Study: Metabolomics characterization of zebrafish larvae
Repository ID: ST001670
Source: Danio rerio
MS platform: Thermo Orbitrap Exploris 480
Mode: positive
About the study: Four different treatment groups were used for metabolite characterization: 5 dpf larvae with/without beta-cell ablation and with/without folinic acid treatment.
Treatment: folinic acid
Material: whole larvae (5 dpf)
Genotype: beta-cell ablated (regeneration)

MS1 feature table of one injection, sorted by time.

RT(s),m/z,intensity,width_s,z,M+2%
235,504.306,3.0e5,7,1,-
235,341.305,2.2e5,8,1,-
235,464.314,2.1e5,7,1,-
235,566.418,1.1e5,5,-,-
235,492.309,8.3e4,16,-,-
236,606.450,8.1e5,7,1,9
236,478.293,3.3e5,11,1,-
236,852.469,1.6e5,14,-,-
236,435.814,1.4e5,14,2,-
236,334.059,1.0e5,11,-,-
236,182.081,1.7e5,36,-,-
236,422.807,1.6e5,5,-,-
237,139.050,7.9e5,11,1,-
237,224.092,7.3e5,25,-,-
237,345.087,6.1e5,7,1,-
237,170.118,5.3e5,18,1,-
237,580.434,3.3e5,7,1,-
237,188.128,3.3e5,18,1,-
237,463.129,2.4e5,13,-,-
237,194.057,2.2e5,7,-,-
237,216.123,2.2e5,17,-,-
237,212.092,1.6e5,11,-,-
237,208.097,1.5e5,20,-,-
237,221.092,1.5e5,9,-,-
237,121.040,1.5e5,10,-,-
237,311.110,1.1e5,27,-,-
237,314.119,8.4e4,41,-,-
237,413.801,8.1e4,11,-,-
237,340.103,8.0e4,58,-,-
238,97.620,1.4e5,9,-,-
238,476.275,1.3e5,9,-,-
238,206.067,9.0e4,35,-,-
238,166.072,8.5e4,10,-,-
238,94.729,6.6e5,23,-,-
238,538.424,1.2e5,7,1,-
238,151.061,9.4e4,19,-,-
238,214.082,9.4e4,12,-,-
238,280.152,8.1e4,3,-,-
239,223.096,4.6e5,30,-,-
239,165.064,4.2e5,32,-,-
239,94.841,3.5e5,22,-,-
239,234.062,2.7e5,32,-,-
239,267.157,2.4e5,9,-,-
239,252.109,1.5e5,28,-,-
239,313.274,1.4e5,8,-,-
239,436.282,1.1e5,9,-,-
240,252.073,4.3e5,33,-,-
240,260.054,8.2e4,10,-,-
240,316.065,9.3e4,16,-,-
240,253.141,9.0e4,7,-,-
242,244.081,5.3e5,11,1,-
242,580.361,2.0e5,9,1,-
242,874.536,1.6e5,17,-,-
242,97.731,1.1e5,8,-,-
244,169.043,7.3e5,20,1,-
244,440.314,2.0e5,8,1,-
244,875.541,8.9e4,16,-,-
244,841.557,7.9e4,29,-,-
245,358.113,2.7e5,31,-,-
245,826.595,2.2e5,22,1,-
245,420.405,2.0e5,29,-,-
245,202.180,1.8e5,30,-,-
245,736.527,1.8e5,21,1,-
245,233.149,1.5e5,14,-,-
245,302.086,9.0e4,19,-,-
245,87.625,8.7e4,15,-,-
246,168.065,7.1e5,16,-,-
246,150.055,2.8e5,16,-,-
246,194.097,1.6e5,26,-,-
246,726.507,1.3e5,19,1,-
246,787.511,1.0e5,20,-,-
246,512.371,5.8e5,8,1,-
246,403.378,2.0e5,26,1,-
246,784.549,2.0e5,30,-,-
246,330.060,9.1e4,27,-,-
249,243.134,1.5e5,23,-,-
249,92.948,1.3e5,8,-,-
249,89.396,1.2e5,10,-,-
250,197.096,1.2e5,27,-,-
251,752.522,6.6e5,24,1,-
251,261.127,3.9e5,52,-,-
251,703.215,2.4e5,27,-,-
251,786.507,2.2e5,25,-,-
251,407.118,1.3e5,19,-,-
251,92.062,9.2e4,20,-,-
251,87.625,7.9e4,16,-,-
253,82.053,3.3e5,3,-,-
255,702.214,3.9e5,22,-,-
255,704.212,1.8e5,25,1,27
255,93.059,9.5e4,7,-,-
255,566.499,8.1e4,18,-,-
256,858.505,9.0e4,16,1,-
257,866.570,3.7e5,31,1,23
257,97.843,9.6e4,16,-,-
257,424.145,8.0e4,36,-,-
257,89.507,8.6e4,4,-,-
260,97.620,7.8e5,31,-,-
260,675.544,5.1e5,31,1,-
260,97.731,4.3e5,30,-,-
260,97.618,1.8e5,30,-,-
260,878.682,1.4e5,26,-,-
260,262.130,1.4e5,29,-,-
261,878.658,1.0e5,23,-,-
261,85.076,1.9e5,9,-,-
263,762.544,6.9e5,30,1,-
263,92.948,2.4e5,16,-,-
263,118.061,1.5e5,12,-,-
263,93.059,1.2e5,11,-,-
263,94.953,8.4e4,16,-,-
264,720.526,1.1e5,26,-,-
264,278.073,8.8e4,8,-,-
265,89.507,1.2e5,6,-,-
266,254.088,4.9e5,32,-,-
266,224.057,2.1e5,56,-,-
266,751.545,1.3e5,24,-,-
266,193.060,1.1e5,19,-,-
266,191.184,1.1e5,20,-,-
266,593.196,9.7e4,16,-,-
266,92.286,8.9e4,19,-,-
267,531.170,4.2e5,17,-,-
267,277.104,9.7e4,21,-,-
267,86.505,8.6e4,24,-,-
268,614.176,8.1e4,21,-,-
268,120.066,8.1e4,7,-,-
269,592.194,4.8e5,17,-,-
269,236.090,4.1e5,17,-,-
269,296.116,3.0e5,20,-,-
269,219.070,1.4e5,13,-,-
269,296.127,1.3e5,28,-,-
269,734.540,1.2e5,18,-,-
270,190.180,6.2e5,24,-,-
270,298.105,5.9e5,28,-,-
270,180.088,3.8e5,21,1,-
270,258.060,2.6e5,26,-,-
270,195.071,1.4e5,31,-,-
270,74.025,1.0e5,22,-,-
270,93.059,8.7e4,16,-,-
270,486.353,8.5e4,16,2,-
270,663.454,8.4e4,50,-,-
270,82.053,5.4e5,23,-,-
270,101.071,2.4e5,6,-,-
271,613.173,2.9e5,28,-,-
271,296.081,2.2e5,27,-,-
271,236.058,1.5e5,16,-,-
271,296.070,1.1e5,17,-,-
272,236.094,4.0e5,27,-,-
272,296.121,3.0e5,27,-,-
272,728.523,1.8e5,43,1,-
272,278.108,1.6e5,30,-,-
272,210.062,1.6e5,26,-,-
272,532.172,1.0e5,16,-,-
272,225.049,7.9e4,49,-,-
272,750.541,2.8e5,31,-,-
272,768.551,2.7e5,75,-,-
272,174.149,1.2e5,12,-,-
272,86.505,1.1e5,5,-,-
272,252.087,9.0e4,17,-,-
272,192.052,8.0e4,29,-,-
273,478.446,9.4e4,28,-,-
274,334.055,3.2e5,33,1,-
274,89.507,1.8e5,9,-,-
274,846.564,1.5e5,24,-,-
274,94.953,1.0e5,8,-,-
275,345.075,8.7e4,33,-,-
276,219.134,9.4e4,9,-,-
276,236.166,8.2e4,11,-,-
276,319.085,3.0e5,36,-,-
276,209.086,1.3e5,26,-,-
277,124.039,1.3e5,5,-,-
277,370.099,1.1e5,24,-,-
277,789.567,8.3e4,34,-,-
278,92.286,1.9e5,12,-,-
280,86.729,2.2e5,12,-,-
280,701.560,1.5e5,26,-,-
280,211.095,1.4e5,24,-,-
280,92.398,1.3e5,9,-,-
280,94.953,1.2e5,7,-,-
280,153.084,8.8e4,16,-,-
280,92.948,8.7e4,5,-,-
280,224.078,7.2e5,23,1,-
280,812.520,4.9e5,69,1,-
280,89.396,4.6e5,41,-,-
280,762.506,4.1e5,30,1,-
280,191.048,2.7e5,21,-,-
280,198.059,2.0e5,20,-,-
280,274.274,1.5e5,12,-,-
280,265.075,1.0e5,24,-,-
280,89.394,9.9e4,32,-,-
280,419.316,9.3e4,14,-,-
280,354.152,8.3e4,22,-,-
280,236.053,8.0e4,5,-,-
281,341.157,1.9e5,35,-,-
282,788.563,1.5e5,28,-,-
282,327.141,3.2e5,32,-,-
282,634.481,1.0e5,23,-,-
283,608.465,1.4e5,18,-,-
283,690.514,1.0e5,51,-,-
284,86.729,2.5e5,4,-,-
284,92.398,1.8e5,4,-,-
284,86.840,1.2e5,9,-,-
284,94.953,1.0e5,5,-,-
284,817.557,2.5e5,32,-,-
284,738.544,1.2e5,27,-,-
287,274.176,1.5e5,19,-,-
288,816.553,3.8e5,35,-,-
288,177.048,1.3e5,19,-,-
289,734.577,2.0e5,29,-,-
289,143.081,1.9e5,23,-,-
289,202.107,1.4e5,19,-,-
289,322.097,9.0e4,16,-,-
289,679.511,8.7e4,31,-,-
289,94.953,8.0e4,6,-,-
289,351.112,5.5e5,37,-,-
289,689.560,5.5e5,23,1,13
289,89.507,1.8e5,17,-,-
289,842.568,8.8e4,25,-,-
290,755.541,6.9e5,36,-,-
290,85.076,6.0e5,3,-,-
290,723.593,2.6e5,25,-,-
290,86.840,1.4e5,6,-,-
290,97.844,1.0e5,29,-,-
290,156.102,9.9e4,10,-,-
290,78.176,9.9e4,10,-,-
290,174.112,8.4e4,16,-,-
290,236.128,8.0e4,20,-,-
291,89.620,2.5e5,10,-,-
291,265.155,2.4e5,18,-,-
291,678.507,1.9e5,26,-,-
292,334.125,2.5e5,28,-,-
292,735.579,8.1e4,31,-,-
293,352.115,9.9e4,33,-,-
294,101.071,2.5e5,5,-,-
295,830.530,2.8e5,6,-,-
295,86.840,1.5e5,4,-,-
295,311.278,1.0e5,13,-,-
295,474.290,9.7e4,18,-,-
297,283.124,7.0e5,28,-,-
297,310.274,4.6e5,15,-,-
297,89.620,2.9e5,6,-,-
297,161.092,1.6e5,18,-,-
297,240.109,1.4e5,21,-,-
297,235.119,1.0e5,19,-,-
297,326.146,8.8e4,22,-,-
297,292.264,1.2e5,11,-,-
298,89.731,1.7e5,13,-,-
299,326.075,4.7e5,31,1,-
299,166.072,2.5e5,18,-,-
299,295.165,1.9e5,22,1,-
299,178.107,1.6e5,20,-,-
299,496.304,1.1e5,18,-,-
299,831.470,8.0e4,19,-,-
299,705.527,1.7e5,31,-,-
300,304.102,2.9e5,27,-,-
300,888.623,1.0e5,24,-,-
303,340.173,3.9e5,25,-,-
303,872.580,2.9e5,27,-,-
303,101.071,2.6e5,3,-,-
303,259.220,1.9e5,16,-,-
303,83.060,1.1e5,3,-,-
303,281.107,1.0e5,28,-,-
303,299.096,9.3e4,15,-,-
303,99.055,9.1e4,31,-,-
303,286.201,8.1e4,27,-,-
304,92.284,1.6e5,31,-,-
304,92.286,7.3e5,33,-,-
304,704.523,3.9e5,38,-,-
304,92.398,3.8e5,30,-,-
304,429.217,2.3e5,16,1,-
304,718.583,1.8e5,34,1,-
304,742.539,1.8e5,41,-,-
304,89.507,1.0e5,7,-,-
304,88.062,8.0e4,13,-,-
305,518.317,1.6e5,18,2,-
306,540.331,2.1e5,22,-,-
306,873.584,1.9e5,27,-,-
306,239.248,1.2e5,16,-,-
306,283.283,8.0e4,11,-,-
308,124.087,7.2e5,3,-,-
308,562.343,2.6e5,37,-,-
308,584.859,1.6e5,24,-,-
309,830.530,3.1e5,6,-,-
309,282.279,2.7e5,16,-,-
309,252.109,8.7e4,28,-,-
310,584.356,2.6e5,28,-,-
310,195.099,1.2e5,24,-,-
310,719.573,1.1e5,18,-,-
310,88.062,9.1e4,3,-,-
310,300.290,4.2e5,16,1,-
310,78.176,2.8e5,11,-,-
310,137.039,2.5e5,5,-,-
310,145.067,9.4e4,17,-,-
312,282.103,2.0e5,14,-,-
312,562.846,1.4e5,28,2,-
312,764.559,7.9e5,47,1,-
312,282.089,6.3e5,16,-,-
312,606.370,3.0e5,30,-,-
312,145.060,2.7e5,16,-,-
312,272.101,2.2e5,12,-,-
312,182.104,1.3e5,19,-,-
312,540.832,1.2e5,23,-,-
312,88.062,9.3e4,3,-,-
312,295.066,9.2e4,9,-,-
312,291.094,8.5e4,14,-,-
312,281.086,8.1e4,14,-,-
314,743.541,9.2e4,22,-,-
314,168.033,2.6e5,17,-,-
316,628.885,2.1e5,20,-,-
316,88.062,9.8e4,11,-,-
317,138.043,5.4e5,21,-,-
317,606.871,2.1e5,16,-,-
317,182.048,1.7e5,15,-,-
318,175.002,1.4e5,17,-,-
318,78.287,1.4e5,15,-,-
318,629.386,1.0e5,9,-,-
318,812.581,1.0e5,35,-,-
318,168.088,8.0e4,22,-,-
320,263.142,3.5e5,18,-,-
320,202.144,3.1e5,31,-,-
320,650.396,2.5e5,26,2,-
320,236.065,2.2e5,18,-,-
320,334.055,1.7e5,13,-,-
320,486.353,8.8e4,16,-,-
320,145.053,4.9e5,19,-,-
320,628.383,2.8e5,26,-,-
320,100.112,2.0e5,97,-,-
320,316.223,1.9e5,19,-,-
321,137.040,2.4e5,12,-,-
321,672.911,1.8e5,7,-,-
321,727.575,1.6e5,26,1,-
321,92.398,1.6e5,5,-,-
321,735.602,1.1e5,26,-,-
321,591.191,1.0e5,7,-,-
321,432.137,1.0e5,12,-,-
321,781.484,8.5e4,11,-,-
322,78.287,1.6e5,5,-,-
322,144.044,1.3e5,19,-,-
322,304.300,1.2e5,12,-,-
322,501.860,1.0e5,16,-,-
323,372.116,1.2e5,13,-,-
323,781.463,1.1e5,14,-,-
323,137.049,6.5e5,4,-,-
323,237.075,4.8e5,26,-,-
323,195.071,1.8e5,22,-,-
323,694.923,1.2e5,25,-,-
325,137.039,1.7e5,13,-,-
325,238.118,9.6e4,6,-,-
325,236.094,2.8e5,22,-,-
325,137.053,2.1e5,6,-,-
325,89.843,9.3e4,19,-,-
326,374.132,1.5e5,13,-,-
326,270.106,1.4e5,43,-,-
326,296.109,9.1e4,9,-,-
327,260.161,1.3e5,11,-,-
327,752.558,1.2e5,36,-,-
328,114.066,6.4e5,6,-,-
329,672.408,2.2e5,20,-,-
330,78.176,5.0e5,27,-,-
330,533.185,3.4e5,17,1,-
330,796.584,2.7e5,9,-,-
330,86.839,2.2e5,24,-,-
330,694.422,2.0e5,26,-,-
330,78.287,1.9e5,8,-,-
330,523.371,1.7e5,6,-,-
330,555.167,1.4e5,16,-,-
330,300.095,1.4e5,10,-,-
330,254.088,1.3e5,18,-,-
330,88.062,1.0e5,9,-,-
330,78.174,9.7e4,27,-,-
330,717.526,9.2e4,23,-,-
331,838.606,3.0e5,40,-,-
331,184.073,2.4e5,11,-,-
331,92.510,1.8e5,24,-,-
331,814.538,1.5e5,7,-,-
331,198.155,1.5e5,14,-,-
331,508.366,1.1e5,12,-,-
331,875.600,8.9e4,7,-,-
331,166.068,8.4e4,19,-,-
331,195.136,8.1e4,15,-,-
331,778.573,4.4e5,49,-,-
331,276.050,3.6e5,24,-,-
331,86.727,3.5e5,35,-,-
331,802.535,2.5e5,34,1,-
331,883.604,2.5e5,17,-,-
331,716.435,1.6e5,9,-,-
331,459.148,1.5e5,16,-,-
331,89.842,1.4e5,5,-,-
331,195.141,1.2e5,29,-,-
331,772.528,9.2e4,29,-,-
331,756.599,9.1e4,16,-,-
331,725.557,9.0e4,13,-,-
331,193.060,8.7e4,10,-,-
331,494.350,8.1e4,12,-,-
332,188.092,2.5e5,17,-,-
332,692.523,2.0e5,16,-,-
332,288.142,1.9e5,11,-,-
332,196.083,1.1e5,14,-,-
333,716.523,1.6e5,39,-,-
333,204.093,1.0e5,7,-,-
333,327.141,8.5e4,23,-,-
333,89.843,1.4e5,10,-,-
